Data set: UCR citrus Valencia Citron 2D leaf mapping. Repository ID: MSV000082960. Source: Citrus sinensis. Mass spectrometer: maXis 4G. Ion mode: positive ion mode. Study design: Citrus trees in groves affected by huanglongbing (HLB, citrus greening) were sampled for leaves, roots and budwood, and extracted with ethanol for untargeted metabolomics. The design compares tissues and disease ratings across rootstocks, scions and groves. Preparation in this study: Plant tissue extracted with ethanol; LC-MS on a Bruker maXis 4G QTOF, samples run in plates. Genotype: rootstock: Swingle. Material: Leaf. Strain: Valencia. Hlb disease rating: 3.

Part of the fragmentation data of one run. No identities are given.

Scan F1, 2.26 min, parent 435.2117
data = [(435.2108, 100), (160.0741, 57), (167.1039, 38), (127.0390, 37), (154.0869, 33), (169.0483, 32), (191.1127, 32), (123.1159, 32), (185.1173, 28), (137.0209, 25), (415.1795, 25), (105.0158, 24), (245.1003, 24), (231.0593, 23), (231.1009, 22), (283.0690, 22), (361.0605, 21), (417.2099, 21), (311.1454, 20), (334.0853, 20), (417.0568, 20), (129.0541, 19), (148.0746, 19), (84.0431, 17), (187.1301, 17), (83.0513, 17), (166.0889, 17), (304.1073, 17), (329.0624, 17), (169.1253, 16), (343.0783, 16), (121.0589, 16), (130.0387, 16), (238.1750, 15), (267.1768, 15), (426.7392, 15)]

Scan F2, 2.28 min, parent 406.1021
data = [(406.1009, 100), (227.1615, 52), (209.1533, 49), (249.0548, 36), (145.0496, 33), (153.0135, 30), (325.0762, 26), (360.0749, 22), (318.1772, 22), (286.0764, 21), (354.0759, 21), (129.0571, 20), (259.0490, 20), (177.0539, 19), (397.1478, 19), (86.9912, 18), (97.0286, 18), (205.0985, 18), (371.0974, 18), (273.0990, 17), (123.1174, 17), (178.0557, 17), (85.0287, 16), (165.0729, 16), (335.0407, 16), (122.9535, 16), (142.0414, 16), (370.9012, 16), (371.2017, 16), (179.0020, 15), (133.0306, 15), (191.1401, 15), (239.0305, 15), (293.0242, 15), (362.0466, 15), (369.1582, 15)]

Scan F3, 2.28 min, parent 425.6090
data = [(405.0969, 100), (423.0885, 51), (406.1064, 39), (423.1564, 29), (178.0519, 20), (424.0836, 18), (406.1653, 17), (203.0274, 17), (281.0596, 13), (247.1537, 12), (224.9801, 11), (369.0866, 11), (384.6584, 11), (167.1144, 11), (324.7497, 11), (177.0597, 10), (245.1200, 10), (411.1539, 10), (245.0075, 10), (297.1173, 10), (396.0919, 10), (156.0665, 10), (158.9984, 9), (216.0116, 9), (242.1121, 9), (376.0595, 9), (272.0524, 9), (205.1285, 9), (229.1378, 9), (249.1885, 9), (102.0535, 9), (339.0762, 9), (375.1257, 9), (377.0845, 9), (395.0620, 9), (266.0593, 8)]

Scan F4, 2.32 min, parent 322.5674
data = [(320.0620, 100), (311.0594, 56), (254.0455, 26), (245.0414, 24), (313.0388, 23), (295.0596, 23), (313.0722, 23), (271.0616, 17), (297.0721, 16), (293.0609, 13), (301.1286, 13), (153.0149, 12), (281.0730, 11), (302.0492, 11), (127.0343, 11), (307.0576, 11), (177.0011, 11), (209.7581, 11), (309.1263, 11), (183.0351, 10), (200.0601, 10), (236.0262, 10), (314.0694, 10), (85.0272, 9), (190.0231, 9), (221.0242, 9), (311.0212, 9), (162.9752, 9), (207.0314, 9), (229.0781, 9), (209.0266, 9), (294.0864, 9), (306.0687, 9), (194.0204, 8), (195.0212, 8), (320.0142, 8)]

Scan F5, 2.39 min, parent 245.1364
data = [(245.1344, 100), (129.0533, 31), (111.0439, 30), (141.0883, 19), (201.0563, 19), (189.0533, 17), (174.0765, 14), (218.0310, 13), (209.1172, 10), (202.1342, 10), (214.0619, 10), (98.9757, 9), (169.0838, 9), (171.0826, 9), (164.9898, 9), (199.9801, 9), (219.0218, 9), (124.1193, 8), (170.9953, 8), (201.9875, 8), (101.0563, 8), (177.0521, 8), (231.0724, 8), (162.1006, 8), (211.0775, 8), (219.0813, 8), (203.0694, 7), (209.0255, 7), (238.0600, 7), (187.0394, 7), (131.1226, 7), (133.0995, 7), (212.1308, 7), (230.0412, 7), (200.8368, 6), (204.0382, 6)]

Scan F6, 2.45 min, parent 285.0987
data = [(242.0789, 100), (251.0641, 82), (207.0636, 64), (119.0495, 59), (175.1050, 55), (211.0451, 53), (189.0103, 49), (162.0995, 48), (270.1432, 48), (171.0341, 47), (157.1075, 45), (192.0527, 45), (97.0261, 43), (278.8005, 40), (154.0602, 39), (227.0826, 39), (162.0522, 38), (112.9709, 37), (177.0087, 37), (164.0282, 34), (179.1077, 34), (191.0653, 34), (264.0765, 34), (232.0484, 33), (272.0762, 33), (146.9677, 32), (281.0893, 32), (174.0205, 31), (176.9491, 31), (123.0826, 29), (276.0807, 29), (209.0639, 28), (264.0061, 28), (279.0334, 28), (84.9610, 26), (158.9972, 26)]

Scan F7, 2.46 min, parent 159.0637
data = [(159.0622, 100), (106.9895, 18), (125.0010, 16), (117.0575, 6), (116.9864, 6), (113.9634, 5), (135.9427, 3), (147.0307, 3), (124.9823, 3), (137.0546, 3), (152.9930, 2), (141.9564, 1)]

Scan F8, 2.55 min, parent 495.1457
data = [(495.1411, 100), (409.1131, 61), (493.1238, 46), (493.2591, 43), (343.0833, 40), (373.0982, 39), (453.2038, 31), (175.0383, 30), (207.0662, 29), (259.0995, 27), (427.1041, 26), (492.1775, 24), (173.1300, 23), (191.1352, 22), (457.1085, 22), (451.2003, 21), (227.1653, 21), (493.1774, 20), (459.1199, 19), (209.1528, 19), (193.1599, 19), (229.0835, 18), (397.0901, 18), (391.0931, 17), (331.0995, 17), (201.0458, 16), (313.0995, 15), (314.1123, 15), (374.0984, 15), (411.1949, 15), (369.1248, 14), (372.1256, 14), (397.1195, 14), (121.1015, 13), (389.1443, 13), (475.1696, 13)]

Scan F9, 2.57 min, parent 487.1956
data = [(469.1830, 100), (425.1964, 40), (485.1029, 34), (470.1868, 25), (487.1995, 10), (423.1804, 9), (426.1989, 8), (289.1420, 7), (222.1097, 5), (196.0601, 5), (211.0723, 5), (471.1903, 4), (207.1097, 4), (207.0652, 4), (127.0361, 3), (397.1868, 3), (467.0974, 3), (424.1895, 3), (441.1903, 3), (227.1469, 2), (275.1035, 2), (173.0977, 2), (175.0771, 2), (260.0783, 2), (335.1626, 2), (171.0831, 2), (185.0954, 2), (199.0741, 2), (195.0765, 2), (249.1228, 2), (135.1153, 2), (169.1045, 2), (365.0632, 2), (233.0850, 2), (219.0811, 2), (307.1696, 2)]

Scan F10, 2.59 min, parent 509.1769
data = [(509.1784, 100), (471.2013, 29), (425.1933, 26), (161.0592, 19), (375.1786, 13), (472.1969, 13), (465.1915, 11), (427.2112, 10), (507.1820, 9), (397.1604, 8), (493.1895, 8), (409.1990, 7), (207.1394, 7), (466.1977, 7), (506.1756, 7), (95.0467, 6), (191.0911, 6), (415.1677, 6), (162.0621, 6), (426.2023, 6), (260.1240, 5), (383.1771, 5), (201.0887, 5), (353.1672, 5), (376.1819, 5), (367.1925, 5), (235.1147, 5), (453.1909, 5), (489.2231, 5), (134.0591, 4), (191.0708, 4), (205.0495, 4), (245.0824, 4), (279.1373, 4), (320.1756, 4), (225.1229, 4)]

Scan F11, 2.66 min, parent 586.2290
data = [(380.1696, 100), (586.2294, 81), (207.0643, 40), (218.1175, 31), (381.1707, 23), (175.0367, 17), (147.0435, 7), (200.1039, 7), (174.0914, 6), (336.1441, 6), (208.0682, 5), (177.0515, 4), (219.1250, 4), (228.0994, 3), (201.1095, 3), (382.1719, 2), (173.0800, 2), (176.0381, 2), (133.0677, 2), (327.1552, 2), (583.2545, 2), (584.3088, 2), (301.1330, 2), (409.0764, 2), (220.1162, 1), (233.0294, 1), (160.0764, 1), (195.0623, 1), (255.7148, 1), (381.0969, 1), (282.2672, 1), (337.1509, 1), (566.2676, 1), (167.0738, 1), (314.1397, 1), (529.7696, 1)]

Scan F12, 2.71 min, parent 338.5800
data = [(271.0601, 100), (318.0666, 29), (309.0586, 21), (218.9927, 18), (291.0206, 16), (181.0977, 15), (327.0173, 15), (288.1127, 14), (225.0450, 14), (319.0867, 13), (135.0782, 12), (157.0097, 12), (270.8169, 12), (121.0971, 11), (336.9559, 11), (195.0125, 11), (246.0701, 11), (272.0586, 11), (213.9747, 10), (214.1275, 10), (177.0470, 9), (97.0306, 9), (128.0429, 9), (179.1111, 9), (182.0844, 9), (317.0654, 9), (297.0880, 9), (83.0446, 8), (292.0332, 8), (305.9061, 8), (306.0771, 8), (315.0792, 8), (98.9744, 8), (143.0831, 8), (160.0744, 8), (216.0350, 8)]

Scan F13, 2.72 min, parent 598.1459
data = [(271.0606, 100), (303.0845, 36), (579.1697, 30), (287.0500, 22), (598.1447, 20), (433.1146, 18), (311.1464, 16), (444.0881, 14), (473.1669, 13), (121.1003, 12), (595.1700, 12), (177.0513, 12), (272.0598, 12), (309.0083, 12), (301.0689, 11), (345.0228, 11), (337.1529, 9), (119.0482, 9), (167.1090, 9), (489.0688, 9), (129.0508, 9), (288.0581, 9), (596.2656, 9), (295.0560, 8), (337.0975, 8), (153.0175, 8), (217.0835, 8), (356.1160, 8), (363.0404, 8), (595.2067, 8), (499.1610, 8), (561.3091, 8), (596.1638, 8), (85.0255, 7), (227.9651, 7), (327.0136, 7)]

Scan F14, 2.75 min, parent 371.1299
data = [(371.1290, 100), (285.0937, 66), (286.0960, 8), (207.0628, 4), (83.0489, 4), (287.0993, 4), (225.0732, 4), (369.1171, 3), (267.0780, 3), (327.1493, 3), (127.0361, 2), (248.1102, 2), (153.0211, 2), (351.0780, 2), (277.1247, 2), (309.0746, 2), (357.0871, 2), (147.0471, 1), (81.0323, 1), (314.9317, 1), (338.1110, 1), (253.0583, 1), (333.0616, 1), (273.8236, 1), (176.1521, 1), (313.3726, 1), (101.0592, 1), (211.0718, 1), (100.0846, 1), (189.0390, 1), (287.9586, 1), (369.1583, 1), (174.0702, 1), (177.0492, 1), (219.0375, 1), (342.7563, 1)]

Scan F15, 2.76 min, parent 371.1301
data = [(371.1296, 100), (285.0934, 54), (286.0941, 13), (127.0373, 4), (207.0643, 4), (175.0386, 3), (267.0796, 3), (225.0759, 2), (204.0205, 2), (147.0446, 2), (275.1289, 2), (327.1672, 2), (287.0943, 1), (343.0817, 1), (161.8135, 1), (244.9809, 1), (303.1097, 1), (333.0594, 1), (351.0441, 1), (133.0952, 1), (195.0578, 1), (254.0512, 1), (303.0798, 1), (353.1022, 1), (129.0579, 1), (285.0470, 1), (369.1209, 1), (237.0887, 1), (334.0767, 1), (335.0776, 1), (105.0680, 1), (313.0601, 1), (84.0533, 1), (158.9660, 1), (178.0531, 1), (182.9036, 1)]

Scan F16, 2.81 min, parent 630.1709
data = [(303.0852, 100), (630.1716, 65), (476.1130, 22), (304.0877, 18), (377.0543, 17), (449.1432, 17), (177.0542, 16), (153.0174, 14), (611.1961, 12), (129.0546, 12), (465.1350, 11), (359.0404, 11), (85.0280, 10), (395.0616, 9), (450.1450, 7), (331.0652, 6), (331.0977, 6), (612.1987, 5), (325.0731, 5), (431.1324, 5), (195.0284, 5), (521.0959, 5), (341.0326, 5), (401.0846, 5), (477.1190, 5), (413.1199, 4), (179.0316, 4), (207.0661, 4), (301.0743, 4), (147.0645, 4), (305.0895, 4), (378.0551, 3), (345.0977, 3), (332.1030, 3), (419.0597, 3), (466.1410, 3)]

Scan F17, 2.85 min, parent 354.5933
data = [(301.0682, 100), (343.0831, 31), (219.0167, 21), (325.0708, 18), (303.0828, 17), (342.0814, 16), (237.0265, 13), (286.0466, 12), (284.6920, 11), (333.0766, 11), (210.0732, 9), (329.0522, 9), (189.0319, 9), (224.0885, 9), (247.0365, 9), (324.1063, 9), (181.0479, 8), (187.0701, 8), (250.1477, 8), (179.0621, 8), (256.0428, 8), (327.1023, 8), (205.0046, 8), (348.3076, 8), (353.0698, 8), (258.0354, 7), (269.0608, 7), (316.0771, 7), (335.0916, 7), (125.0553, 7), (127.0753, 7), (251.0441, 7), (313.0997, 7), (314.1216, 7), (320.1133, 7), (336.0936, 7)]

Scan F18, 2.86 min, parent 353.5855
data = [(301.0697, 100), (333.0751, 66), (303.0833, 30), (324.0635, 25), (179.0190, 22), (311.0798, 20), (334.0843, 19), (302.0705, 16), (270.1409, 15), (177.0528, 15), (121.0975, 14), (174.9699, 14), (146.0302, 14), (250.1160, 14), (261.0243, 13), (158.9973, 12), (167.0692, 12), (242.0652, 11), (205.1028, 11), (314.1133, 11), (286.0881, 11), (342.9919, 11), (207.0559, 10), (185.0102, 10), (200.9921, 10), (201.0496, 10), (227.2038, 10), (169.0176, 10), (223.1588, 10), (110.9688, 9), (206.0336, 9), (313.0867, 9), (161.0137, 9), (241.1051, 9), (282.0576, 9), (85.0638, 9)]

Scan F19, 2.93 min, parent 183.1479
data = [(183.1470, 100), (156.1373, 63), (113.9658, 8), (157.1368, 7), (158.9668, 6), (141.9564, 4), (142.9825, 4), (115.9790, 3), (131.9690, 2), (180.0120, 2), (133.9736, 2), (155.0657, 2), (124.9882, 2), (89.9594, 2), (142.9563, 2), (159.9654, 2), (173.1314, 2), (114.9639, 1), (155.9736, 1)]

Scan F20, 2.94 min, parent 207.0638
data = [(207.0620, 100), (175.0362, 81), (119.0449, 21), (179.0751, 20), (176.0290, 16), (184.9662, 16), (125.9863, 13), (120.0506, 12), (132.0180, 11), (162.0338, 11), (185.0435, 10), (136.0471, 9), (192.0473, 9), (84.9605, 9), (108.0919, 9), (120.0255, 8), (147.0349, 8), (130.0443, 7), (134.0328, 7), (191.1263, 7), (164.0437, 6), (149.0572, 4)]

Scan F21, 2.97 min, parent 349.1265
data = [(349.1241, 100), (347.0698, 58), (245.1135, 34), (126.9990, 16), (309.1392, 14), (332.0531, 13), (331.0598, 10), (187.0634, 8), (243.0932, 8), (204.0670, 7), (238.0715, 7), (183.0884, 7), (339.1053, 6), (164.0680, 6), (185.0906, 6), (280.0685, 6), (297.0985, 6), (287.1290, 5), (191.1397, 5), (294.0285, 5), (99.0448, 5), (111.0420, 5), (159.0764, 5), (175.0375, 5), (217.0501, 5), (234.1102, 5), (302.0392, 5), (319.1325, 5), (329.0723, 5), (347.0338, 5), (135.0785, 5), (174.0630, 5), (204.1055, 5), (283.1220, 5), (289.0271, 5), (327.0081, 5)]

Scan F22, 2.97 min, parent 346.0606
data = [(324.0745, 100), (346.0642, 91), (223.1326, 60), (245.1140, 51), (263.0047, 44), (332.0521, 44), (237.0293, 39), (219.0205, 38), (255.0416, 36), (297.0473, 35), (333.0756, 35), (158.9971, 34), (167.0708, 32), (201.0174, 31), (322.3344, 29), (297.1029, 28), (243.0191, 28), (176.9994, 27), (293.1156, 26), (326.1034, 26), (339.1120, 26), (327.1563, 26), (125.0584, 25), (263.1316, 25), (315.0498, 25), (205.1193, 24), (261.0058, 24), (145.0599, 23), (212.0149, 23), (143.0009, 23), (219.1161, 23), (242.0571, 23), (85.0255, 22), (189.0514, 22), (206.0392, 22), (271.0566, 22)]

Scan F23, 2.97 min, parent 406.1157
data = [(297.0995, 100), (279.0901, 33), (383.0992, 17), (315.1070, 12), (298.1037, 9), (253.1083, 6), (339.1127, 6), (145.0463, 5), (333.1151, 5), (261.0808, 5), (271.1238, 4), (215.0713, 4), (280.0849, 4), (329.0594, 4), (280.1086, 4), (211.1267, 4), (273.0977, 4), (339.0699, 4), (350.9076, 3), (400.1430, 3), (146.0534, 3), (193.0396, 3), (374.1562, 3), (127.0369, 3), (369.1095, 3), (391.1218, 3), (273.1489, 3), (321.0995, 3), (127.0219, 3), (245.1071, 3), (384.0979, 3), (251.0954, 3), (360.1196, 3), (161.0546, 3), (269.1116, 3), (305.1349, 3)]

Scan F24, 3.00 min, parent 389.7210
data = [(389.7207, 100), (375.7237, 22), (340.7129, 12), (207.0661, 11), (354.1966, 11), (209.1397, 9), (376.2223, 8), (195.1065, 7), (354.7112, 7), (159.0916, 6), (237.1317, 6), (255.1598, 6), (185.1052, 6), (258.1294, 6), (340.1896, 6), (237.0300, 6), (86.0952, 5), (130.0685, 5), (341.7202, 5), (152.0200, 5), (281.1521, 5), (277.0836, 5), (119.0532, 4), (265.0220, 4), (281.0719, 4), (281.1203, 4), (350.0847, 4), (95.0791, 4), (275.1036, 4), (358.0776, 4), (79.0527, 4), (293.1278, 4), (296.0593, 4), (369.1823, 4), (333.0293, 4), (340.1023, 4)]

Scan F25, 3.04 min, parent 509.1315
data = [(509.1300, 100), (473.2132, 98), (207.0630, 96), (494.1751, 83), (427.2114, 64), (395.0639, 36), (491.2195, 32), (351.1947, 30), (474.2162, 29), (147.0411, 27), (495.1876, 26), (161.0569, 25), (399.1720, 25), (307.1246, 23), (378.1980, 21), (175.0330, 21), (177.0575, 20), (469.2263, 20), (165.0875, 20), (208.0645, 20), (173.0972, 19), (495.1429, 19), (455.2125, 18), (341.0489, 18), (411.2179, 18), (171.0789, 17), (221.1060, 17), (377.0523, 17), (429.2270, 17), (179.0846, 16), (303.0856, 16), (85.0287, 16), (249.1228, 16), (305.1900, 16), (367.1933, 16), (295.2071, 15)]

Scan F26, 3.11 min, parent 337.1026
data = [(337.1026, 100), (175.0344, 12), (326.0500, 7), (327.6701, 7), (202.0537, 7), (260.9989, 6), (149.0955, 6), (188.9778, 5), (275.0518, 5), (270.0891, 5), (97.0556, 5), (133.0973, 5), (153.1253, 5), (186.9832, 5), (218.1024, 5), (229.0599, 5), (335.2263, 5), (279.0662, 5), (97.0274, 4), (207.0593, 4), (295.1176, 4), (299.9135, 4), (189.0180, 4), (294.9401, 4), (317.0994, 4), (319.9664, 4), (317.2514, 4), (121.0959, 4), (152.0776, 4), (309.1128, 4), (147.0421, 4), (150.0619, 4), (237.0618, 4), (239.0412, 4), (241.0606, 4), (335.1720, 4)]

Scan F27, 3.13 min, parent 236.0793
data = [(149.0953, 100), (203.0235, 67), (179.0193, 62), (221.0347, 55), (236.0777, 55), (121.0988, 53), (161.0099, 51), (193.0644, 39), (124.9928, 34), (143.0033, 34), (98.9729, 25), (150.1006, 24), (159.0321, 21), (93.0678, 21), (116.9878, 18), (105.0686, 15), (227.0724, 12), (185.0125, 12), (222.0398, 11), (91.0318, 11), (153.0063, 11), (218.0788, 9), (95.0853, 9), (159.0681, 9), (195.0554, 9), (207.0122, 9), (214.0872, 9), (131.0830, 8), (217.1247, 8), (110.9563, 8), (212.9617, 8), (158.9957, 8), (201.0441, 7), (209.1163, 7), (219.0147, 7), (223.0464, 7)]

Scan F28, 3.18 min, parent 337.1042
data = [(337.1026, 100), (292.1293, 9), (264.0717, 9), (326.1823, 8), (224.0599, 8), (217.0395, 8), (221.1681, 7), (249.0881, 7), (294.0908, 7), (331.0699, 7), (221.0212, 7), (246.1147, 7), (115.9968, 7), (245.0247, 7), (326.1391, 7), (282.1309, 6), (301.0730, 6), (191.0985, 6), (245.0000, 6), (335.1053, 6), (161.0114, 6), (317.0582, 6), (324.9469, 6), (250.9352, 6), (294.9117, 6), (322.1046, 6), (328.6641, 6), (83.0497, 5), (139.1105, 5), (286.1003, 5), (317.0363, 5), (154.9993, 5), (263.0584, 5), (265.0353, 5), (307.7986, 5), (319.0640, 5)]

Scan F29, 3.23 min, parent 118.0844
data = [(118.0854, 100), (89.0372, 6)]

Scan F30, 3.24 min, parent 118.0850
data = [(118.0862, 100), (89.0381, 15)]

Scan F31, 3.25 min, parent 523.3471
data = [(307.2621, 100), (289.2481, 38), (327.2871, 37), (325.2737, 34), (309.2782, 28), (291.2692, 24), (271.2417, 19), (81.0684, 19), (219.2136, 19), (147.1153, 18), (133.0997, 17), (345.2965, 17), (498.9892, 17), (163.1458, 16), (165.1253, 15), (343.3014, 14), (327.2483, 13), (362.2886, 12), (153.1246, 12), (455.0959, 11), (498.5069, 11), (123.1142, 11), (507.4984, 11), (137.0584, 10), (217.1928, 10), (441.1803, 10), (519.0142, 10), (151.0372, 10), (169.1162, 10), (469.3047, 10), (505.2076, 10), (343.2710, 9), (121.1019, 9), (140.1152, 9), (151.1514, 9), (183.1189, 9)]

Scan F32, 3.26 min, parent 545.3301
data = [(545.3296, 100), (301.0715, 32), (365.2671, 14), (498.4982, 12), (507.4965, 9), (543.3155, 7), (286.0479, 7), (207.0687, 6), (498.9843, 6), (510.0060, 6), (395.4849, 5), (366.2701, 5), (508.0010, 5), (452.1830, 5), (535.7324, 4), (538.5007, 4), (177.0567, 4), (207.0257, 4), (258.0487, 4), (131.0478, 4), (172.1258, 4), (185.1323, 4), (328.2844, 4), (451.4962, 3), (97.0528, 3), (245.0660, 3), (499.1863, 3), (542.2144, 3), (446.8304, 3), (85.0640, 3), (253.1733, 3), (257.1325, 3), (354.0605, 3), (433.9389, 3), (543.2303, 3), (137.0569, 3)]

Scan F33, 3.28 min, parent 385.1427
data = [(385.1449, 100), (299.1088, 32), (383.1661, 13), (341.1181, 11), (271.1328, 9), (293.0992, 9), (163.0643, 8), (372.0728, 8), (137.0569, 8), (331.1007, 8), (202.0777, 7), (365.0852, 7), (290.1029, 7), (300.0803, 7), (300.1128, 7), (227.0733, 7), (255.1070, 7), (354.0181, 7), (103.0363, 6), (173.0112, 6), (175.0791, 6), (366.1703, 6), (281.1036, 6), (127.0358, 6), (307.0473, 6), (121.9889, 5), (144.0624, 5), (205.0165, 5), (336.1055, 5), (351.0887, 5), (357.9502, 5), (105.0687, 5), (192.9788, 5), (339.1385, 5), (137.0961, 5), (218.9980, 5)]

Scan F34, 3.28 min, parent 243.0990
data = [(243.0982, 100), (189.0564, 45), (175.0361, 31), (219.0754, 31), (173.0582, 28), (143.0009, 26), (201.0556, 25), (214.0567, 25), (183.1371, 20), (89.9801, 17), (83.0508, 16), (124.9866, 15), (227.0811, 15), (149.0105, 14), (177.0440, 13), (226.0360, 13), (156.1069, 13), (130.9964, 12), (201.0779, 11), (202.0518, 10), (212.0687, 10), (237.0143, 10), (217.0429, 9), (106.0709, 9), (189.0001, 9), (131.0458, 8)]

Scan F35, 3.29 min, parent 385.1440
data = [(385.1405, 100), (299.1090, 49), (127.0359, 29), (383.1633, 27), (204.0064, 22), (342.0871, 18), (300.1144, 17), (360.0968, 16), (177.0560, 15), (237.0280, 14), (192.0691, 14), (165.0631, 13), (256.0544, 13), (316.6560, 12), (325.1039, 12), (209.0009, 12), (137.0573, 11), (133.0273, 11), (219.0663, 11), (271.0723, 11), (366.1044, 11), (83.0492, 11), (248.0978, 11), (122.0405, 10), (155.0269, 10), (265.0480, 10), (310.0714, 10), (85.0164, 10), (105.0689, 10), (168.0651, 10), (259.1250, 10), (323.1291, 10), (123.0407, 9), (196.0854, 9), (288.9699, 9), (308.0676, 9)]

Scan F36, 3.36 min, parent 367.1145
data = [(315.0903, 100), (367.1132, 49), (316.0948, 28), (285.0802, 28), (272.0734, 26), (324.0932, 23), (200.0515, 22), (263.0611, 20), (243.0741, 19), (281.0779, 16), (163.0745, 14), (209.0546, 14), (306.0844, 13), (252.0767, 11), (333.0733, 10), (212.0578, 9), (177.0490, 8), (233.0520, 7), (203.0191, 7), (182.9937, 7), (264.0683, 6), (221.0558, 6), (254.0579, 6), (191.0498, 6), (140.0342, 6), (299.0922, 6), (279.0871, 5), (350.1030, 5), (124.9890, 5), (242.0627, 5), (301.0751, 5), (336.0901, 5), (149.0970, 5), (323.0695, 5), (161.0223, 5), (265.1017, 5)]

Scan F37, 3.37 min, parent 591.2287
data = [(163.0738, 100), (325.1267, 53), (181.0853, 40), (177.0541, 32), (326.1337, 31), (451.1548, 27), (488.1828, 26), (452.1644, 21), (487.1722, 21), (97.0290, 16), (135.0799, 15), (588.2994, 15), (175.0409, 14), (197.0894, 14), (337.0956, 14), (207.0637, 13), (589.2563, 12), (307.1247, 12), (433.1458, 11), (109.1022, 11), (289.1113, 10), (127.0362, 10), (588.1842, 10), (470.1552, 9), (107.0848, 9), (328.1544, 9), (469.1733, 9), (136.0883, 8), (442.1168, 8), (529.1790, 8), (137.0657, 8), (434.1504, 8), (231.0432, 8), (275.1074, 8), (465.1960, 8), (164.0755, 7)]

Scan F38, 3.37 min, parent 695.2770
data = [(325.1267, 100), (163.0732, 95), (487.1828, 76), (451.1636, 52), (469.1701, 44), (307.1160, 41), (181.0861, 34), (488.1786, 25), (433.1512, 24), (289.1034, 20), (452.1600, 16), (135.0792, 15), (693.2467, 13), (207.0638, 13), (470.1746, 12), (127.0379, 12), (386.9797, 12), (182.0894, 11), (385.1441, 11), (311.1483, 10), (453.1782, 10), (557.2284, 10), (131.0868, 9), (307.0833, 9), (281.1349, 9), (308.1198, 9), (415.1385, 9), (186.1023, 9), (332.0987, 9), (231.0741, 8), (242.0896, 8), (95.0882, 7), (285.0894, 7), (133.0657, 7), (199.0915, 7), (343.1368, 7)]

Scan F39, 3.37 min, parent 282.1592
data = [(282.1593, 100), (273.1524, 33), (272.1443, 25), (209.1268, 14), (105.0323, 13), (257.1088, 12), (267.1295, 10), (81.0704, 9), (265.1464, 9), (191.1148, 9), (260.1032, 9), (103.0536, 8), (227.0961, 8), (143.1754, 8), (263.1385, 7), (198.9305, 7), (261.0844, 7), (219.1092, 7), (253.1144, 7), (255.1400, 7), (213.1659, 6), (136.1205, 6), (125.0918, 6), (154.1270, 6), (163.1138, 6), (180.0677, 6), (199.1533, 6), (220.1299, 6), (275.1489, 6), (137.0988, 5), (161.0606, 5), (177.0073, 5), (223.0455, 5), (189.0110, 5), (208.0827, 5), (234.9302, 5)]

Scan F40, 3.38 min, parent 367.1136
data = [(315.0921, 100), (285.0858, 70), (367.1138, 69), (243.0750, 49), (324.0974, 39), (207.0649, 30), (365.1242, 26), (306.0842, 18), (280.1483, 18), (263.0631, 17), (286.0847, 17), (163.0692, 16), (158.9979, 14), (272.0642, 13), (334.0891, 13), (242.0601, 13), (265.1054, 13), (281.0780, 13), (333.1027, 12), (189.0046, 12), (261.0185, 11), (200.0527, 11), (283.1108, 10), (173.9420, 10), (219.0195, 10), (255.0538, 10), (335.0821, 10), (174.9672, 9), (130.9954, 9), (347.0712, 9), (135.0775, 9), (141.0565, 9), (288.1023, 9), (343.0877, 9), (164.0830, 9), (201.0547, 8)]
